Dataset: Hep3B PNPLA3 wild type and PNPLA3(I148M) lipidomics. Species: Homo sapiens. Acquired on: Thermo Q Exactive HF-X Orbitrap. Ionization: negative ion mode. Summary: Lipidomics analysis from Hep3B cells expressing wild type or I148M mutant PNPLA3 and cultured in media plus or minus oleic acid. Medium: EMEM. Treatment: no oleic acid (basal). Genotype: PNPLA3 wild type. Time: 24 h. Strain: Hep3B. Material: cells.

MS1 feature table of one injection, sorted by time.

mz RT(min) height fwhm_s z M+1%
248.9842 22.43 4.3e4 11 - -
295.9512 22.44 4.2e4 11 - -
714.8441 22.46 5.0e4 28 - -
740.8473 22.52 3.7e4 36 - -
214.4185 22.53 5.2e4 13 - -
244.9005 22.55 1.9e5 218 - -
557.5028 22.55 4.8e4 24 - -
817.8376 22.58 4.6e4 12 - -
688.9571 22.64 3.8e4 53 - -
248.8915 22.68 4.0e4 7 - -
717.6114 22.70 3.8e4 56 - -
655.5706 22.74 3.6e4 15 - -
248.9483 22.76 6.7e4 13 - -
248.8862 22.78 6.5e4 12 - -
203.9286 22.79 4.1e4 6 - -
720.5898 22.82 6.4e4 12 - -
742.9225 22.87 4.8e4 21 - -
1013.8776 22.87 3.7e4 40 - -
1017.8371 22.90 5.3e4 19 - -
779.7487 22.91 4.0e4 28 - -
249.0324 22.96 5.4e4 19 - -
248.8865 23.02 5.5e4 10 - -
248.9483 23.02 4.6e4 13 - -
355.3219 23.05 3.6e4 43 - -
204.0410 23.07 4.0e4 154 - -
214.4196 23.08 5.5e4 6 - -
686.5917 23.08 3.8e4 46 - -
541.4847 23.13 1.0e5 185 - -
1080.8615 23.13 3.6e4 16 - -
681.6158 23.14 5.6e4 29 - -
795.6346 23.14 4.1e4 32 - -
825.6322 23.19 4.0e4 25 - -
724.6891 23.19 3.8e4 51 - -
845.5980 23.22 4.0e4 45 - -
242.9945 23.24 4.0e4 87 - -
493.4626 23.25 3.9e4 82 - -
703.5909 23.27 6.8e4 32 - -
597.5461 23.30 5.2e4 53 - -
248.8848 23.30 4.9e4 18 - -
774.6436 23.30 4.1e4 7 - -
804.5763 23.32 3.8e4 12 - -
582.5306 23.33 6.8e4 101 - -
248.9482 23.33 5.7e4 15 - -
810.9096 23.33 3.9e4 34 - -
701.5841 23.35 3.2e5 193 - -
439.4156 23.35 2.7e5 199 1 35
609.5583 23.35 1.8e5 193 1 45
249.0304 23.35 8.3e4 8 - -
383.3531 23.35 6.0e4 123 - -
685.5882 23.35 5.9e4 31 - -
369.3375 23.35 5.0e4 17 - -
817.8383 23.35 4.2e4 16 - -
624.8683 23.35 3.8e4 11 - -
727.6005 23.36 1.1e5 154 - -
714.6238 23.36 9.5e4 148 - -
248.8899 23.36 8.6e4 12 - -
214.4213 23.36 8.2e4 23 - -
462.3226 23.36 7.6e4 136 - -
1012.8745 23.36 7.4e4 135 - -
471.4041 23.36 6.8e4 179 - -
471.3870 23.36 4.5e4 127 - -
248.9723 23.38 3.3e5 4 - -
425.4001 23.38 2.1e5 219 - -
411.3843 23.38 1.5e5 121 - -
241.9960 23.38 9.4e4 21 - -
569.4947 23.38 3.9e4 14 - -
249.0340 23.39 7.1e4 19 - -
758.6500 23.39 5.1e4 146 - -
615.5027 23.39 3.8e4 56 - -
250.1092 23.39 3.7e4 40 - -
743.5954 23.41 1.9e5 194 - -
581.5276 23.41 1.8e5 185 - -
702.5875 23.41 1.5e5 181 - -
728.6032 23.41 6.3e4 140 - -
265.1479 23.42 4.6e4 25 - -
608.6073 23.42 4.0e4 14 - -
1011.8709 23.45 9.7e4 182 - -
500.4387 23.47 1.3e5 155 - -
1018.8406 23.48 3.8e4 119 - -
584.5338 23.50 1.3e5 157 - -
658.4775 23.50 4.4e4 40 - -
668.6264 23.51 5.8e4 49 - -
465.4311 23.53 3.8e4 115 - -
721.5863 23.54 5.5e4 95 1 49
621.4751 23.54 3.7e4 111 - -
841.6273 23.62 4.3e4 93 - -
723.6859 23.64 6.4e4 148 1 59
726.6450 23.70 3.0e5 193 - -
782.6110 23.70 3.7e4 24 - -
741.5694 23.73 4.3e4 76 - -
747.6166 23.76 3.2e5 200 - -
629.4433 23.79 5.2e4 117 - -
650.6540 23.80 3.7e4 28 - -
717.6113 23.85 4.8e4 17 - -
737.5804 23.89 1.2e5 185 - -
862.5947 23.92 3.9e4 13 - -
362.9402 23.92 3.8e4 8 - -
677.5438 23.96 6.2e4 98 - -
860.8471 23.96 3.6e4 31 - -
553.5021 23.97 3.9e4 122 - -
639.5941 24.00 1.4e5 157 - -
315.2539 24.02 4.4e4 85 - -
248.9725 24.05 3.1e5 94 - -
528.4700 24.05 1.9e5 185 1 22
513.4519 24.05 1.2e5 185 - -
612.5652 24.05 1.1e5 101 1 27
248.9450 24.05 7.0e4 38 - -
426.4036 24.05 6.5e4 71 - -
751.7165 24.05 4.8e4 16 - -
599.5077 24.05 4.0e4 57 - -
709.6464 24.06 2.8e5 193 1 50
731.6224 24.06 2.8e5 181 1 21
485.4198 24.06 1.1e5 186 - -
695.6554 24.06 9.1e4 49 - -
757.6463 24.06 9.0e4 149 - -
457.3883 24.06 7.7e4 184 1 39
249.0314 24.06 5.9e4 35 - -
407.1685 24.06 3.8e4 17 - -
215.0046 24.06 3.7e4 81 - -
364.8799 24.06 3.6e4 26 - -
727.6484 24.08 8.5e4 104 - -
638.5940 24.08 3.9e4 9 - -
740.8476 24.08 3.9e4 70 - -
723.6265 24.09 4.6e4 63 - -
493.4624 24.09 3.6e4 30 - -
627.5393 24.09 3.6e4 57 - -
773.6418 24.12 5.8e4 65 - -
659.4539 24.12 4.0e4 108 - -
1013.8778 24.12 3.6e4 65 - -
570.5180 24.12 3.6e4 75 - -
1097.8596 24.14 4.1e4 60 - -
1044.8567 24.14 4.0e4 52 1 83
541.4640 24.15 6.0e4 62 - -
1027.8661 24.17 3.3e5 224 - -
861.5921 24.17 9.7e4 97 - -
556.5020 24.18 1.7e5 185 - -
1095.8533 24.18 1.2e5 99 - -
744.5989 24.18 9.7e4 178 - -
812.5853 24.18 5.9e4 55 - -
239.1287 24.20 3.8e4 35 - -
715.6129 24.23 1.0e5 98 - -
736.5853 24.26 1.5e5 186 - -
213.9105 24.27 5.7e4 71 - -
1141.8431 24.29 4.6e4 96 - -
215.1285 24.29 4.5e4 58 - -
486.4228 24.29 4.4e4 124 - -
667.6253 24.30 1.0e5 156 - -
649.5119 24.30 6.1e4 96 - -
1079.8579 24.30 4.3e4 95 - -
713.6204 24.33 1.8e5 156 - -
640.5956 24.33 7.3e4 101 - -
248.8875 24.33 5.4e4 39 - -
542.4863 24.33 5.1e4 67 - -
525.4706 24.33 4.8e4 90 1 56
583.5308 24.35 2.7e5 185 - -
611.5624 24.35 2.2e5 156 - -
571.4762 24.35 5.3e4 45 - -
513.4335 24.35 5.0e4 38 - -
248.9484 24.35 4.8e4 34 - -
484.4453 24.37 4.0e4 44 - -
1028.8694 24.38 2.4e5 225 - -
637.5901 24.38 5.8e4 21 - -
782.8323 24.38 3.6e4 23 - -
429.3567 24.41 4.0e4 37 - -
569.5151 24.43 7.6e4 43 - -
738.5827 24.43 5.7e4 24 - -
713.5378 24.44 4.7e4 56 - -
811.5820 24.46 9.8e4 96 - -
742.6321 24.46 7.7e4 56 - -
1008.9013 24.52 4.1e4 35 - -
242.9943 24.55 3.7e4 6 - -
719.5866 24.56 1.3e5 98 - -
823.6232 24.56 3.6e4 14 - -
769.5702 24.58 1.4e5 98 - -
816.6074 24.58 4.7e4 77 - -
860.5904 24.59 2.4e5 97 - -
762.6009 24.59 2.3e5 153 - -
839.6187 24.61 9.9e4 132 - -
1007.8972 24.61 5.4e4 95 - -
825.6323 24.61 4.5e4 95 - -
677.6822 24.61 3.9e4 33 - -
557.5031 24.62 4.9e4 31 - -
748.6188 24.68 7.9e4 181 - -
657.4746 24.70 8.0e4 99 - -
625.5779 24.70 4.2e4 41 - -
815.5627 24.70 4.1e4 134 - -
273.9805 24.70 3.8e4 21 - -
214.4218 24.71 6.1e4 12 - -
570.5177 24.73 3.9e4 43 - -
599.5077 24.73 3.7e4 42 - -
705.7133 24.74 3.6e4 15 - -
799.6094 24.75 1.2e5 100 - -
794.6326 24.77 1.6e5 98 - -
514.4544 24.79 5.4e4 154 - -
214.4257 24.80 7.5e4 26 - -
815.6042 24.82 1.6e5 97 - -
845.5977 24.82 6.0e4 41 - -
764.6075 24.82 4.5e4 34 - -
569.4954 24.82 4.0e4 7 - -
741.5689 24.83 3.7e4 10 - -
